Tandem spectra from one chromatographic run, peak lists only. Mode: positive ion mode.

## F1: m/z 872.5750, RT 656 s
872.575 999
475.293 32
533.330 31
649.405 25
870.098 21
870.603 21
591.368 21
87.044 19
417.247 19
200.122 18

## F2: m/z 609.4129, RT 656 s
609.412 999
447.290 52
310.313 30
607.534 29
606.444 26
280.259 23

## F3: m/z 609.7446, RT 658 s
609.748 999
438.288 34
389.253 24
607.522 23
447.285 17
563.382 15
409.267 14

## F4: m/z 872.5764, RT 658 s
872.575 999
533.331 30
849.564 30
475.287 28
591.373 27
707.459 27
649.406 23
417.244 19
708.463 18
157.118 18

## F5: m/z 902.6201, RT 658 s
902.623 999
679.463 29
505.333 28
117.089 28
563.375 28
215.143 25
186.126 24
873.082 17
621.417 16
447.294 15

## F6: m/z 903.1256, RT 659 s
903.124 999
901.607 67
679.458 27
621.422 25
505.330 23
737.498 22
447.292 21
117.089 21
563.373 21
186.124 18

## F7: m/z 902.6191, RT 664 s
902.613 999
533.329 63
87.042 43
649.413 32
475.297 29
117.094 28
591.365 27
233.177 23
765.500 22
899.621 21

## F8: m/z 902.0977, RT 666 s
902.098 999
591.374 37
765.492 33
475.286 27
87.045 27
533.336 25
900.114 24
899.614 22
417.248 22
157.122 18

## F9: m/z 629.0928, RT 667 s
629.092 999
438.289 57

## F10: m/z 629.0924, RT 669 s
629.094 999
380.239 32
447.294 23
351.224 22
626.394 22
505.325 19

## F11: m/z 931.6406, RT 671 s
931.644 999
902.099 33
447.294 26
679.458 25
215.146 24
563.381 21
621.423 21
389.250 19
737.512 19
622.424 18

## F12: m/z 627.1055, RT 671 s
624.033 999
624.386 271
409.268 202
623.380 185
438.291 154
467.311 148
625.382 145
542.010 140
313.200 131
625.037 121

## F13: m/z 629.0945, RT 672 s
629.093 999
313.201 27
563.380 26
621.417 26
467.302 25
505.327 19
447.299 18
351.224 15
380.246 14
438.284 13

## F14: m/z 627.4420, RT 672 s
624.034 999
624.384 317
409.267 274
625.395 248
563.375 214
313.195 198
625.044 187
625.304 187
438.286 175
505.330 165

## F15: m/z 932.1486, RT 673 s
932.145 999
930.619 177
621.429 31
679.460 25
447.285 23
795.545 23
737.487 18
563.379 18
505.333 15
117.092 15

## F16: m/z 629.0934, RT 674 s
629.094 999
505.333 25
447.296 18
563.378 17
117.092 15
621.430 15
409.262 14
438.287 13
175.133 10
389.250 10

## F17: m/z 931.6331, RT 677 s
931.630 999
591.366 27
649.411 21
475.284 20
186.125 20
823.547 20
707.453 19
765.500 19
87.045 19
533.327 19

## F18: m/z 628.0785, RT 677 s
628.074 999
625.389 73
612.741 67
351.227 54
613.410 40

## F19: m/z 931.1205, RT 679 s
931.120 999
928.646 25
533.331 23
823.537 22
475.292 21
707.458 19
591.374 15
765.499 15
87.046 14
929.620 14

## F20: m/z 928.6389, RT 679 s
200.124 999
823.543 934
475.286 826
881.580 795
649.412 773
533.333 726
591.372 708
707.457 604
87.045 578
203.124 552

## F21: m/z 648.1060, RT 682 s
648.439 999
648.106 949
647.427 260
647.764 220
647.515 27

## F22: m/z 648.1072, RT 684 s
648.106 999
467.309 27
438.287 20
447.293 20
496.326 16
563.371 15
117.090 15
612.409 13
621.416 13
157.099 12

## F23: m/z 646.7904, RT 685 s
135.004 999
409.269 974
525.347 912
389.250 843
632.429 737
467.302 712
505.330 674
157.103 649
447.300 575
603.404 518

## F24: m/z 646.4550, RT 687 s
389.250 999
409.266 690
380.241 621
621.421 603
467.305 570
563.370 556
87.043 458
564.380 432
505.329 421
447.292 410

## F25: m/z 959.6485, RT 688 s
959.638 999
765.500 51
591.369 39
679.462 36
957.161 34
881.583 33
99.080 26
87.047 25
203.128 24
447.302 24

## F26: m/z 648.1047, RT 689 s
648.105 999
632.420 17
632.076 14
621.420 12
380.251 12
438.291 11
505.327 11
467.813 10
438.789 9
447.289 9

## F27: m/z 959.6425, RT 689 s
959.638 999
707.453 37
957.177 37
823.534 34
533.326 29
99.080 24
157.101 23
824.555 20
157.121 19
81.031 18

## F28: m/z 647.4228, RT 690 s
647.420 999
632.092 87
563.391 62
409.768 53
438.289 53
525.346 51
117.093 48
632.418 48
447.292 40
632.752 38

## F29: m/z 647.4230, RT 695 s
647.423 999
447.295 76

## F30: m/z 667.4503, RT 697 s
667.787 999
667.449 793
667.103 358
666.770 348
667.259 26

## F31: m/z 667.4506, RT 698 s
667.449 999
651.772 32
439.296 18
162.048 18
311.294 17
475.295 17
591.379 17

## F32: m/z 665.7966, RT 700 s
651.764 999
651.437 791
475.291 659
409.772 629
438.288 619
467.308 588
663.453 573
186.120 533
621.419 512
409.262 406

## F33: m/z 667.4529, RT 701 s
667.451 999
651.437 36
651.764 25
496.333 15
417.238 11
652.105 11
467.312 10
554.381 10
389.252 10
409.265 10

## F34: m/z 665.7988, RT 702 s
651.769 999
651.431 852
652.096 567
409.265 560
467.313 400
136.060 362
423.269 340
564.387 327
380.237 317
215.146 307

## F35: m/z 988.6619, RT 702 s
988.663 999
765.505 42
823.532 33
533.335 30
157.125 26
591.377 26

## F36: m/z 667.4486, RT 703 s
667.451 999
651.773 18
652.096 15
389.252 12
438.289 12
651.435 12
452.289 12
563.377 12
409.273 12
467.307 11

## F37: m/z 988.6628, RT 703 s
988.661 999
99.080 47
475.289 35
591.383 26

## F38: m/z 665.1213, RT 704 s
447.298 999
651.434 939
651.768 897
652.102 788
417.245 644
505.336 626
438.787 577
380.247 563
371.237 535
438.292 524

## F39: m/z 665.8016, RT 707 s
467.309 999
651.774 729
505.328 699
651.438 683
496.334 666
447.288 616
495.271 594
467.806 578
331.211 565
380.242 560

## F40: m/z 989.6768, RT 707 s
989.677 999
447.297 41

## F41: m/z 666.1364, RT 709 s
495.263 999
551.325 990
607.387 727
552.331 494
496.271 434
439.207 375
663.455 348
608.393 236
438.289 148
440.205 136

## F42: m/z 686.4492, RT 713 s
686.450 999
671.125 43
563.467 38
683.446 28
667.787 26
670.777 24
667.452 24
533.337 23
481.803 19
671.457 16

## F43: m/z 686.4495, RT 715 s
686.450 999
671.117 40
670.783 37
475.290 31
452.284 24
423.267 22
671.436 20
683.421 20
467.311 18
417.247 17

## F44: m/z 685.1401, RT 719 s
670.781 999
671.115 841
683.437 786
559.515 653
671.456 647
409.267 523
467.304 390
438.284 384
313.194 378
423.266 378

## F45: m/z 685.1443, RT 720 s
671.113 999
615.493 769
447.294 467
670.781 376
438.287 373
621.416 342
525.348 339
505.341 321
616.513 321
496.322 311

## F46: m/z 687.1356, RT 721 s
687.134 999
685.439 112
505.333 18
563.470 17
670.798 15
409.273 14
447.293 13
684.443 13
389.250 12
616.507 12

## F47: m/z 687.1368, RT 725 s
687.135 999
685.435 71
438.290 17
554.366 13
670.780 13
91.949 11
389.252 10
505.337 10
409.260 10
671.120 10

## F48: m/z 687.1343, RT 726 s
687.135 999
685.432 78
438.287 30
467.309 16
409.262 14
525.349 14
621.426 13
186.124 12
380.247 12
496.333 9

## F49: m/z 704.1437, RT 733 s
690.131 999
690.451 784
226.949 385
365.222 306
423.260 297
690.807 297
394.236 253
686.812 250
135.002 244
158.964 241

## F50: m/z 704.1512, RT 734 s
690.465 999
690.802 916
690.127 691
134.997 335
162.048 287

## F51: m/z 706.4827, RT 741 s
706.482 999
467.311 20
438.293 19
135.002 17
621.413 17
447.295 16
554.366 16
117.093 16
409.265 15
505.331 15

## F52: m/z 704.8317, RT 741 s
409.273 999
563.374 599
157.106 557
438.285 461
186.128 428
447.298 385
496.337 376

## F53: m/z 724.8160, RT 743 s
724.810 999
706.150 313
685.440 297
706.482 236
686.439 123
706.822 92
707.154 91
175.001 79
394.244 79

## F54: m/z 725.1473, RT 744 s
725.148 999
706.146 203
685.430 184
706.489 108
706.823 92
707.147 81
709.475 69
686.448 66
176.064 57
510.330 53

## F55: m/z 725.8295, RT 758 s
725.829 999
591.497 191
592.503 104
685.431 55
686.436 38
687.445 34
709.474 34
380.245 33

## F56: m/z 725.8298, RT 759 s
725.828 999
685.434 99
591.494 72

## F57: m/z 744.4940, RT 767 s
744.491 999
725.497 137
729.151 91
725.828 75
726.167 73
176.064 66
726.497 56
135.002 55

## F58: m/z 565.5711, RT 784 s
310.311 999
282.279 891
327.338 315
299.304 300
283.283 254
309.326 227
311.315 210
565.569 166
281.295 140
328.339 84

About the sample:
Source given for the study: food metagenome
Acquired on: maXis
Extract: ethanol
Material: food and beverage
Method: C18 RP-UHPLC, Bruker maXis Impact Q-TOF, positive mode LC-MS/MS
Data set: Global Foodomics dataset 3500
